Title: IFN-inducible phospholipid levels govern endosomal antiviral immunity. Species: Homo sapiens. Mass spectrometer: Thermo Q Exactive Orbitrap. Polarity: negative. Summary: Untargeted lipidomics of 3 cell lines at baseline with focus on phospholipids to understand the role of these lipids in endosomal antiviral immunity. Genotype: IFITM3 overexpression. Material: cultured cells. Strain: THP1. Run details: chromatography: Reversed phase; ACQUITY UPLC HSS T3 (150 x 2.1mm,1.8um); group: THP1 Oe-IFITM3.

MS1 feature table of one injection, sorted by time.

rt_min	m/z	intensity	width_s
15.39	701.5144	4.3e4	8
15.39	253.8670	4.0e4	8
15.39	273.8842	3.0e4	10
15.39	154.9469	2.7e4	30
15.39	887.5681	2.4e4	6
15.39	172.9577	2.1e4	57
15.39	172.8896	1.5e4	18
15.39	242.0808	1.5e4	12
15.39	861.5538	1.5e4	7
15.39	177.9030	1.3e4	11
15.39	177.8888	1.2e4	14
15.39	697.4850	1.0e4	10
15.41	315.8498	8.9e4	8
15.41	346.8384	7.3e4	7
15.41	312.8506	7.3e4	8
15.41	349.8398	6.8e4	8
15.41	235.8727	6.2e4	11
15.41	314.8488	5.3e4	8
15.41	352.8424	5.3e4	8
15.41	191.8838	5.3e4	14
15.41	317.8500	5.2e4	8
15.41	192.9115	5.1e4	15
15.41	192.8827	5.0e4	14
15.41	244.8239	3.4e4	14
15.41	282.9188	3.0e4	11
15.41	280.9179	2.6e4	10
15.41	190.8831	2.6e4	14
15.41	154.9747	2.5e4	11
15.41	351.8386	2.4e4	7
15.41	267.8627	2.4e4	10
15.41	176.8875	2.4e4	15
15.41	216.8489	2.2e4	15
15.41	276.9205	2.0e4	12
15.41	175.8886	1.9e4	17
15.41	222.8603	1.8e4	8
15.41	334.7988	1.7e4	8
15.41	168.0429	1.7e4	15
15.41	228.0647	1.4e4	10
15.41	281.9190	1.3e4	6
15.41	339.7977	1.2e4	8
15.41	278.9180	1.2e4	10
15.41	448.0062	1.1e4	10
15.41	330.8583	1.1e4	14
15.41	220.8598	1.1e4	12
15.41	428.8168	1.0e4	7
15.41	300.8387	9.7e3	6
15.41	332.8567	9.3e3	11
15.41	342.7995	8.4e3	7
15.41	362.0526	6.3e3	15
15.41	311.1367	6.2e3	18
15.43	206.8511	8.8e4	16
15.43	208.8490	7.5e4	16
15.43	259.8200	7.3e4	8
15.43	260.8191	7.2e4	8
15.43	214.8519	6.6e4	15
15.43	180.8558	6.4e4	15
15.43	256.8210	5.9e4	10
15.43	179.8568	5.6e4	16
15.43	274.8577	5.0e4	12
15.43	216.8543	4.8e4	15
15.43	211.8511	4.8e4	17
15.43	261.8202	4.5e4	10
15.43	207.8788	4.3e4	12
15.43	181.8571	4.3e4	17
15.43	246.8246	4.1e4	14
15.43	233.8950	3.7e4	12
15.43	155.8866	3.7e4	16
15.43	273.8610	3.5e4	10
15.43	230.8959	3.5e4	12
15.43	188.8845	3.4e4	11
15.43	320.8526	3.4e4	10
15.43	258.8191	3.3e4	11
15.43	193.8840	3.2e4	14
15.43	294.8097	3.2e4	8
15.43	205.8780	3.1e4	12
15.43	243.8249	3.1e4	12
15.43	402.9964	2.9e4	11
15.43	340.7975	2.8e4	7
15.43	294.8323	2.8e4	8
15.43	157.8849	2.7e4	13
15.43	201.8801	2.2e4	11
15.43	338.7967	2.1e4	7
15.43	292.8093	2.1e4	8
15.43	337.7979	2.0e4	8
15.43	279.9194	2.0e4	14
15.43	213.8473	1.9e4	15
15.43	209.8807	1.9e4	11
15.43	291.8103	1.8e4	8
15.43	288.8112	1.7e4	7
15.43	248.8268	1.6e4	15
15.43	206.8793	1.6e4	11
15.43	338.8589	1.5e4	12
15.43	402.0124	1.5e4	12
15.43	220.8996	1.5e4	11
15.43	333.8575	1.4e4	12
15.43	384.9480	1.4e4	18
15.43	290.8094	1.3e4	6
15.43	219.8607	1.3e4	8
15.43	293.8104	1.3e4	10
15.43	211.8465	1.3e4	18
15.43	233.8703	1.2e4	10
15.43	380.9502	1.2e4	18
15.43	284.9214	1.2e4	10
15.43	261.8122	1.2e4	8
15.43	163.8897	1.0e4	14
15.43	335.8576	1.0e4	14
15.43	217.8544	9.8e3	14
15.43	372.7875	9.7e3	6
15.43	218.8987	9.4e3	11
15.43	214.9006	8.5e3	10
15.43	351.9594	7.1e3	18
15.43	229.1816	6.6e3	16
15.43	258.8556	6.0e3	7
15.46	203.9048	8.6e4	12
15.46	200.9039	7.6e4	14
15.46	236.8943	5.4e4	11
15.46	184.8897	4.9e4	14
15.46	158.8857	4.3e4	15
15.46	184.8586	4.3e4	17
15.46	264.8220	3.8e4	8
15.46	234.8934	3.7e4	11
15.46	219.8791	3.5e4	13
15.46	191.0198	3.4e4	14
15.46	442.0188	3.4e4	12
15.46	196.8951	3.1e4	14
15.46	238.8965	2.6e4	11
15.46	235.8950	2.2e4	11
15.46	232.8943	2.2e4	11
15.46	242.8608	2.2e4	12
15.46	314.9077	1.3e4	11
15.46	481.9794	1.2e4	12
15.46	194.9466	1.1e4	14
15.46	184.9856	1.0e4	12
15.46	263.8200	9.6e3	8
15.46	472.9790	8.8e3	12
15.46	195.8797	7.6e3	11
15.46	348.9600	5.4e3	22
15.48	190.8884	7.5e4	13
15.48	214.8468	4.6e4	17
15.48	354.0628	3.4e4	16
15.48	186.8880	3.1e4	12
15.48	482.9635	2.6e4	12
15.48	527.9728	1.2e4	10
15.48	176.9358	1.2e4	12
15.48	336.8889	9.9e3	21
15.48	312.9108	7.6e3	14
15.50	222.8787	5.9e4	12
15.50	187.8888	5.8e4	13
15.50	282.9589	4.8e4	47
15.50	188.8879	4.6e4	13
15.50	220.8780	3.9e4	13
15.50	192.8904	3.5e4	12
15.50	216.8799	3.1e4	15
15.50	189.8890	3.0e4	13
15.50	224.8807	2.7e4	12
15.50	360.9724	2.6e4	11
15.50	221.8792	2.4e4	11
15.50	364.9623	2.3e4	45
15.50	216.9288	2.0e4	30
15.50	218.8783	1.9e4	12
15.50	196.8791	1.9e4	12
15.50	221.0251	1.8e4	12
15.50	166.9748	1.8e4	11
15.50	298.9328	1.8e4	43
15.50	611.1476	1.5e4	12
15.50	286.9353	1.5e4	11
15.50	342.8968	1.4e4	41
15.50	198.9180	1.2e4	22
15.50	200.9548	1.0e4	45
15.50	354.9589	1.0e4	14
15.50	274.8513	8.5e3	7
15.50	336.9747	7.7e3	8
15.50	352.9580	7.1e3	23
15.50	240.8590	7.1e3	10
15.50	344.8572	6.8e3	18
15.50	320.9149	5.7e3	36
15.50	256.8549	4.7e3	9
15.53	178.9726	4.3e4	45
15.53	164.9567	2.2e4	18
15.53	268.9432	1.9e4	19
15.53	383.9492	1.3e4	16
15.53	350.9468	1.1e4	24
15.53	521.9856	1.0e4	12
15.53	358.8709	9.8e3	22
15.53	179.0140	9.3e3	11
15.53	388.9508	8.8e3	14
15.53	1365.9779	6.9e3	24
15.53	478.8306	6.3e3	14
15.53	251.1152	6.2e3	21
15.53	369.0009	5.3e3	6
15.53	308.9798	5.1e3	6
15.55	346.0573	2.7e4	17
15.55	386.9488	1.9e4	19
15.55	344.9016	9.4e3	13
15.55	385.9494	9.0e3	13
15.55	309.9120	6.8e3	13
15.55	302.9042	5.7e3	15
15.55	480.9317	5.6e3	10
15.55	278.9333	4.5e3	14
15.57	347.0413	2.7e4	18
